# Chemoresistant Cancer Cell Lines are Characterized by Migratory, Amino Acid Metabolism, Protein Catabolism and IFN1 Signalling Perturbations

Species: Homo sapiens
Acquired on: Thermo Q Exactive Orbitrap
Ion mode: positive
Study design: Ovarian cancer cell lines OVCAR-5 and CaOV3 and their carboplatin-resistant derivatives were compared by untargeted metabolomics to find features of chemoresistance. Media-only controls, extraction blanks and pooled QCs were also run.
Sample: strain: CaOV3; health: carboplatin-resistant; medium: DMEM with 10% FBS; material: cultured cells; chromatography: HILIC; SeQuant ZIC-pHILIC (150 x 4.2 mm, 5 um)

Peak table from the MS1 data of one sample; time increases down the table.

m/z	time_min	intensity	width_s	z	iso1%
283.8180	8.55	3.4e6	105	-	-
173.1286	8.55	2.9e6	32	-	-
257.1132	8.55	2.7e6	17	-	-
162.1127	8.55	1.5e6	12	-	-
391.2840	8.55	1.0e6	95	-	-
150.0387	8.55	9.6e5	17	-	-
443.2244	8.57	2.3e6	12	-	-
220.0890	8.58	2.4e6	10	-	-
209.1035	8.58	2.4e6	15	-	-
355.1371	8.58	1.8e6	8	-	-
433.2036	8.58	1.6e6	13	-	-
247.1179	8.58	1.1e6	16	-	-
323.1809	8.58	1.1e6	16	-	-
140.0378	8.58	9.7e5	10	-	-
214.0823	8.60	4.8e6	14	-	-
258.0740	8.60	1.8e6	17	-	-
431.2057	8.60	9.4e5	11	-	-
184.0970	8.61	4.4e6	14	-	-
245.1182	8.61	2.5e6	14	-	-
265.1759	8.61	1.7e6	18	-	-
390.2236	8.61	1.2e6	12	-	-
229.2722	8.61	1.1e6	37	-	-
138.0343	8.63	5.4e6	15	-	-
90.0548	8.63	4.5e6	15	-	-
447.2144	8.63	3.6e6	10	1	28
158.1177	8.63	2.4e6	18	-	-
469.1970	8.63	1.4e6	13	-	-
175.0538	8.63	1.0e6	11	-	-
210.8990	8.63	1.0e6	43	-	-
439.2292	8.63	9.4e5	8	-	-
165.0582	8.63	9.2e5	14	-	-
98.0240	8.64	2.8e6	12	-	-
761.5866	8.64	1.9e6	68	-	-
186.1239	8.64	1.1e6	16	-	-
446.2176	8.64	1.1e6	15	-	-
477.2197	8.64	9.9e5	5	-	-
331.2535	8.64	9.7e5	16	-	-
212.8972	8.64	9.6e5	25	-	-
574.2255	8.66	3.2e6	11	1	40
88.0217	8.66	2.9e6	11	-	-
220.0760	8.66	1.5e6	7	-	-
759.5707	8.69	1.2e6	18	-	-
383.2177	8.69	1.1e6	83	-	-
276.1266	8.69	1.0e6	15	-	-
415.0389	8.69	9.2e5	15	-	-
260.0091	8.69	8.6e5	11	-	-
134.1177	8.71	4.4e6	23	-	-
112.0507	8.71	2.9e6	15	-	-
481.1753	8.71	1.8e6	15	-	-
138.0663	8.71	1.7e6	17	-	-
88.0217	8.72	1.8e6	5	-	-
303.0340	8.72	1.3e6	37	-	-
456.1259	8.74	8.8e5	25	-	-
356.1153	8.75	2.7e6	15	-	-
91.0548	8.77	2.8e6	14	-	-
480.8999	8.77	1.9e6	15	-	-
398.1742	8.77	1.9e6	11	1	31
91.0516	8.77	1.4e6	15	-	-
88.2782	8.77	1.1e6	11	-	-
288.1231	8.77	8.9e5	9	-	-
335.1059	8.78	5.2e6	18	1	27
160.0424	8.78	4.6e6	15	-	-
391.9667	8.78	1.9e6	15	-	-
482.8973	8.78	1.1e6	15	-	-
409.1744	8.78	1.1e6	15	-	-
550.1978	8.78	8.8e5	9	-	-
301.0358	8.80	2.5e6	18	-	-
389.9684	8.80	2.1e6	15	-	-
180.0768	8.80	1.7e6	16	-	-
787.6017	8.80	1.6e6	22	1	64
746.6054	8.80	1.0e6	74	-	-
758.5675	8.81	2.3e6	15	-	-
194.0848	8.81	1.6e6	30	-	-
214.1001	8.81	1.5e6	44	-	-
212.0742	8.81	1.4e6	29	-	-
478.9009	8.81	1.3e6	17	-	-
523.2233	8.81	1.2e6	15	-	-
784.5831	8.81	9.6e5	18	-	-
114.0373	8.81	9.6e5	12	-	-
227.1028	8.81	8.9e5	30	-	-
391.0725	8.83	2.1e6	21	-	-
462.3498	8.83	9.8e5	51	-	-
144.9600	8.83	8.9e5	10	-	-
687.2145	8.83	8.6e5	11	-	-
564.2043	8.84	3.2e6	15	1	32
222.0795	8.84	9.4e5	19	-	-
221.0923	8.87	1.5e6	13	-	-
238.0743	8.89	1.5e6	15	-	-
586.1863	8.89	1.1e6	25	-	-
215.1392	8.90	1.5e6	31	-	-
212.1162	8.90	1.1e6	25	-	-
145.0274	8.90	1.1e6	44	-	-
146.9898	8.90	9.7e5	6	-	-
166.0500	8.92	3.8e6	10	-	-
144.9940	8.92	2.8e6	31	-	-
146.9919	8.92	1.2e6	15	-	-
178.0535	8.92	9.5e5	17	-	-
189.0694	8.92	9.4e5	43	-	-
188.0556	8.93	5.0e6	15	1	11
370.1545	8.93	2.3e6	24	-	-
144.9978	8.93	1.8e6	31	-	-
144.9356	8.93	1.1e6	51	-	-
413.2887	8.93	9.2e5	4	-	-
276.1959	8.95	1.4e6	82	-	-
152.0569	8.96	1.8e6	16	-	-
227.0641	8.98	2.3e6	13	-	-
90.0551	8.99	3.3e6	10	-	-
296.1341	8.99	1.1e6	16	-	-
397.0807	8.99	1.0e6	23	-	-
298.1146	9.01	5.5e6	15	1	14
218.1027	9.01	1.6e6	34	-	-
220.1435	9.01	1.3e6	14	-	-
322.1762	9.01	9.5e5	15	-	-
144.9703	9.02	2.4e6	97	-	-
133.0691	9.02	1.8e6	14	-	-
312.1061	9.02	1.1e6	14	-	-
130.9666	9.04	2.8e6	104	-	-
132.9648	9.04	1.3e6	53	-	-
210.0763	9.04	9.9e5	10	-	-
200.0921	9.05	1.7e6	38	-	-
196.8844	9.05	1.5e6	34	-	-
146.9926	9.05	1.1e6	14	-	-
146.9597	9.05	9.3e5	14	-	-
320.0968	9.05	8.9e5	15	-	-
90.0551	9.07	4.3e6	11	-	-
86.0601	9.07	2.9e6	17	-	-
104.0708	9.07	2.3e6	25	-	-
257.1507	9.07	1.2e6	10	-	-
561.2086	9.07	9.5e5	14	-	-
164.9817	9.07	8.8e5	34	-	-
150.1126	9.08	3.1e6	15	-	-
146.9684	9.08	1.2e6	35	-	-
128.0708	9.10	2.8e6	50	-	-
158.1653	9.10	1.2e6	24	-	-
237.0871	9.11	3.8e6	15	1	13
139.0425	9.11	1.5e6	12	-	-
387.2490	9.11	1.0e6	19	-	-
190.1076	9.13	9.9e5	39	-	-
145.0014	9.16	1.9e6	38	-	-
209.1651	9.16	9.0e5	15	-	-
121.9663	9.17	3.5e6	143	-	-
145.9794	9.17	3.0e6	137	-	-
186.0764	9.17	2.4e6	12	-	-
174.0762	9.17	2.3e6	18	-	-
192.1386	9.17	1.9e6	51	-	-
176.0707	9.17	1.5e6	12	-	-
357.9166	9.17	1.4e6	12	-	-
138.0551	9.17	1.4e6	9	-	-
355.9185	9.17	1.4e6	18	-	-
314.8920	9.17	1.3e6	11	-	-
120.0657	9.17	1.2e6	17	-	-
120.1020	9.17	1.1e6	35	-	-
191.0777	9.17	1.0e6	10	-	-
141.1136	9.19	2.5e6	31	-	-
446.8497	9.19	1.3e6	15	-	-
162.9846	9.19	1.2e6	54	-	-
106.0864	9.19	1.1e6	36	-	-
156.0656	9.20	2.7e6	14	-	-
184.0969	9.20	1.4e6	14	-	-
276.7278	9.20	1.4e6	19	-	-
114.0491	9.20	1.2e6	15	-	-
145.0287	9.20	1.0e6	45	-	-
405.8229	9.20	9.5e5	17	-	-
412.7832	9.22	8.5e5	20	-	-
214.0646	9.24	2.1e6	29	-	-
279.1313	9.27	3.4e6	11	-	-
444.8514	9.27	8.9e5	14	-	-
326.1572	9.28	1.4e6	13	-	-
396.8780	9.30	5.4e6	13	1	14
394.8798	9.30	4.5e6	12	-	-
292.0486	9.30	2.4e6	11	-	-
177.9860	9.30	1.9e6	8	-	-
375.2387	9.30	1.8e6	22	-	-
114.6862	9.30	1.2e6	5	-	-
218.0183	9.30	1.1e6	15	-	-
167.0759	9.30	8.7e5	11	-	-
340.2373	9.31	3.0e6	12	-	-
121.0842	9.31	2.9e6	15	-	-
194.1177	9.31	1.4e6	49	-	-
402.1055	9.31	1.3e6	10	-	-
210.8991	9.31	1.1e6	14	-	-
324.8256	9.31	9.1e5	17	-	-
175.9873	9.33	3.4e6	8	-	-
158.1177	9.33	2.8e6	14	-	-
249.1070	9.33	1.8e6	10	-	-
86.0713	9.33	1.4e6	15	-	-
453.8455	9.34	2.5e6	110	-	-
398.8761	9.34	2.3e6	14	-	-
485.8110	9.34	2.2e6	12	-	-
487.8092	9.34	1.5e6	13	-	-
227.1021	9.34	1.3e6	5	-	-
483.8127	9.34	1.1e6	14	-	-
306.9504	9.34	9.7e5	7	-	-
379.9774	9.34	8.9e5	6	-	-
144.0658	9.36	5.0e6	44	-	-
349.2646	9.36	2.9e6	26	2	63
339.1411	9.36	2.5e6	10	-	-
144.9938	9.36	2.4e6	15	-	-
407.2132	9.36	2.1e6	9	-	-
309.9436	9.36	2.0e6	12	-	-
411.1732	9.36	1.7e6	8	-	-
172.1164	9.36	1.0e6	34	-	-
600.4044	9.36	8.6e5	13	-	-
114.6836	9.37	1.4e6	9	-	-
113.4539	9.37	1.1e6	11	-	-
114.0367	9.39	1.7e6	17	-	-
227.1875	9.39	8.5e5	20	-	-
146.9926	9.40	1.1e6	11	-	-
250.0513	9.42	1.7e6	15	-	-
228.0979	9.42	1.7e6	32	-	-
279.1451	9.42	1.2e6	9	-	-
170.0924	9.42	1.1e6	12	-	-
174.0221	9.43	4.4e6	11	-	-
226.0825	9.43	2.5e6	12	-	-
328.0963	9.43	1.2e6	18	-	-
217.0041	9.43	8.9e5	22	-	-
335.1060	9.45	1.9e6	14	-	-
158.0814	9.45	1.7e6	33	-	-
208.0640	9.46	2.6e6	25	-	-
144.9634	9.46	1.2e6	8	-	-
298.1146	9.48	3.1e6	14	-	-
144.9933	9.48	2.0e6	39	-	-
176.0920	9.48	1.0e6	15	-	-
144.9376	9.48	9.4e5	31	-	-
144.9730	9.49	2.2e6	45	-	-
732.5521	9.49	2.1e6	34	-	-
166.0282	9.49	1.8e6	6	-	-
180.1020	9.51	2.4e6	14	-	-
144.9667	9.51	1.4e6	66	-	-
276.1444	9.52	3.0e6	24	-	-
235.0807	9.52	1.2e6	5	-	-
205.0643	9.52	1.1e6	12	-	-
787.6025	9.52	1.1e6	18	-	-
212.8972	9.52	9.0e5	15	-	-
220.1016	9.52	8.9e5	7	-	-
760.5833	9.54	3.1e6	34	-	-
204.0421	9.54	9.5e5	7	-	-
201.0873	9.55	1.6e6	14	-	-
166.1461	9.57	3.8e6	6	-	-
478.1470	9.57	2.8e6	9	-	-
786.5982	9.57	2.4e6	47	-	-
538.3125	9.57	1.6e6	22	-	-
392.1480	9.57	1.1e6	13	-	-
158.1656	9.57	1.1e6	15	-	-
235.9256	9.58	1.3e6	13	-	-
113.0347	9.58	1.1e6	16	-	-
120.0661	9.60	3.3e6	6	-	-
340.2812	9.60	1.2e6	5	-	-
120.0951	9.61	3.4e6	18	-	-
120.0692	9.61	3.1e6	17	-	-
267.0590	9.61	2.5e6	10	-	-
119.0730	9.61	2.1e6	16	-	-
175.1103	9.61	1.0e6	5	-	-
454.1198	9.63	2.1e6	14	-	-
333.1715	9.63	1.9e6	12	-	-
579.1403	9.63	1.3e6	14	-	-
414.0606	9.64	3.6e6	13	1	36
271.0328	9.64	2.5e6	20	-	-
395.2153	9.64	1.4e6	9	-	-
476.3296	9.64	1.1e6	13	-	-
92.0583	9.64	1.0e6	27	-	-
105.0700	9.64	8.9e5	9	-	-
148.0757	9.66	1.8e6	14	-	-
580.1416	9.66	1.5e6	14	-	-
121.0650	9.66	1.4e6	19	-	-
582.1381	9.66	9.2e5	5	-	-
190.0861	9.67	4.6e6	17	-	-
228.0086	9.67	1.2e6	9	-	-
807.1281	9.67	1.1e6	10	-	-
255.0189	9.69	3.5e6	14	-	-
120.0738	9.69	3.5e6	10	-	-
701.4915	9.69	1.9e6	14	-	-
120.0457	9.69	1.8e6	10	-	-
257.0164	9.69	1.3e6	13	-	-
581.1384	9.69	1.3e6	11	-	-
120.0975	9.70	3.3e6	12	-	-
120.0925	9.70	3.2e6	13	-	-
560.1585	9.70	2.8e6	14	-	-
104.0621	9.70	2.4e6	14	-	-
392.2545	9.70	2.3e6	17	-	-
132.0527	9.70	2.1e6	14	-	-
150.0635	9.70	2.1e6	13	-	-
119.0687	9.70	1.5e6	20	-	-
166.1182	9.72	4.3e6	9	-	-
120.0663	9.72	4.1e6	8	-	-
145.0282	9.72	1.0e6	25	-	-
269.0356	9.73	5.3e6	20	-	-
91.0540	9.73	5.2e6	14	-	-
120.1147	9.73	2.4e6	11	-	-
120.0627	9.73	1.8e6	14	-	-
618.4212	9.73	1.4e6	13	-	-
102.0465	9.73	1.1e6	9	-	-
210.0500	9.75	4.9e6	31	-	-
353.1475	9.75	4.0e6	17	-	-
121.0775	9.75	2.3e6	18	-	-
468.1502	9.75	1.5e6	12	-	-
158.0813	9.75	8.9e5	5	-	-
262.1647	9.76	3.0e6	14	-	-
144.0808	9.76	2.9e6	18	-	-
120.0477	9.76	2.1e6	8	-	-
129.1047	9.78	4.6e6	15	-	-
123.9645	9.78	1.6e6	92	-	-
167.1127	9.78	9.8e5	5	-	-
303.0710	9.79	3.8e6	16	-	-
144.1022	9.79	3.4e6	15	-	-
269.0747	9.79	2.6e6	13	-	-
204.0419	9.79	1.6e6	6	-	-
384.1764	9.81	2.3e6	21	-	-
162.0760	9.82	4.6e6	17	-	-
203.1030	9.82	1.0e6	10	-	-
349.7658	9.82	9.1e5	4	-	-
144.9620	9.84	1.6e6	20	-	-
145.0010	9.84	1.5e6	16	-	-
196.8846	9.84	1.1e6	22	-	-
269.1248	9.84	1.0e6	11	-	-
106.0865	9.84	9.6e5	19	-	-
317.1109	9.85	1.6e6	12	-	-
144.9668	9.85	1.4e6	15	-	-
295.1288	9.87	5.1e6	13	-	-
758.5672	9.87	1.4e6	26	-	-
145.0051	9.87	1.3e6	8	-	-
217.0033	9.87	1.2e6	10	-	-
288.2532	9.87	1.2e6	30	-	-
156.0771	9.88	2.1e6	39	-	-
214.1001	9.88	1.5e6	35	-	-
327.8466	9.88	1.4e6	20	-	-
250.0514	9.88	1.3e6	14	-	-
144.0659	9.88	1.0e6	16	-	-
158.1655	9.88	9.3e5	23	-	-
324.8656	9.88	9.0e5	14	-	-
114.0552	9.90	3.8e6	16	-	-
159.1131	9.90	2.4e6	15	-	-
144.9703	9.90	2.3e6	24	-	-
104.0707	9.90	2.1e6	12	-	-
339.0927	9.90	1.2e6	13	-	-
375.2383	9.90	9.9e5	6	-	-
787.6015	9.90	9.6e5	29	-	-
296.1324	9.92	1.1e6	14	-	-
144.9941	9.93	2.1e6	24	-	-
245.1498	9.93	1.2e6	18	-	-
144.9729	9.95	2.2e6	22	-	-
194.0849	9.95	1.4e6	31	-	-
162.9844	9.95	9.6e5	16	-	-
186.1241	9.95	9.5e5	19	-	-
285.8165	9.96	1.3e6	22	-	-
349.7664	9.96	1.1e6	12	-	-
391.2847	9.96	1.1e6	14	-	-
257.1497	9.96	9.3e5	22	-	-
276.1957	9.96	8.9e5	22	-	-
144.9976	9.98	1.3e6	10	-	-
502.7110	9.99	1.3e6	23	-	-
85.0283	9.99	1.0e6	14	-	-
182.0813	10.01	1.6e6	12	-	-
341.7634	10.01	1.3e6	24	-	-
212.8971	10.01	9.1e5	15	-	-
260.0960	10.02	2.9e6	15	-	-
417.7748	10.02	1.7e6	29	-	-
281.8207	10.02	1.6e6	20	-	-
146.0274	10.02	1.1e6	15	-	-
104.0707	10.04	2.1e6	8	-	-
148.0607	10.04	1.7e6	16	-	-
176.0918	10.04	1.5e6	15	-	-
147.0763	10.04	1.1e6	23	-	-
697.5384	10.04	1.1e6	17	-	-
146.9683	10.04	9.4e5	9	-	-
286.0896	10.05	2.9e6	11	-	-
400.2440	10.05	9.8e5	17	-	-
235.0806	10.07	1.1e6	24	-	-
324.8256	10.07	8.7e5	9	-	-
132.0822	10.08	4.3e6	7	-	-
158.0814	10.08	3.7e6	14	-	-
164.0377	10.08	2.4e6	15	-	-
144.9597	10.08	1.1e6	7	-	-
131.3396	10.10	1.5e6	5	-	-
130.0600	10.10	1.0e6	11	-	-
116.0709	10.10	9.5e5	24	-	-
264.1077	10.10	8.9e5	5	-	-
205.1184	10.11	2.4e6	11	-	-
504.3273	10.11	1.3e6	23	-	-
343.1894	10.14	3.6e6	27	-	-
687.2136	10.14	1.6e6	12	1	61
132.8746	10.16	1.4e6	6	-	-
120.1021	10.16	1.1e6	26	-	-
208.0984	10.19	2.8e6	8	-	-
322.1664	10.20	2.6e6	11	-	-
193.0947	10.20	1.0e6	25	-	-
85.0284	10.22	1.5e6	9	-	-
321.1703	10.22	1.1e6	6	-	-
132.0452	10.23	2.9e6	14	-	-
223.0328	10.23	1.7e6	14	-	-
198.0874	10.23	1.5e6	5	-	-
348.0903	10.23	1.2e6	5	-	-
326.1083	10.25	5.0e6	10	-	-
154.0837	10.25	4.8e6	10	-	-
221.0345	10.25	3.3e6	14	-	-
283.1262	10.25	3.1e6	11	-	-
285.1783	10.25	2.4e6	8	-	-
204.1431	10.25	2.1e6	16	-	-
203.0816	10.25	1.8e6	17	-	-
222.0958	10.25	1.1e6	10	-	-
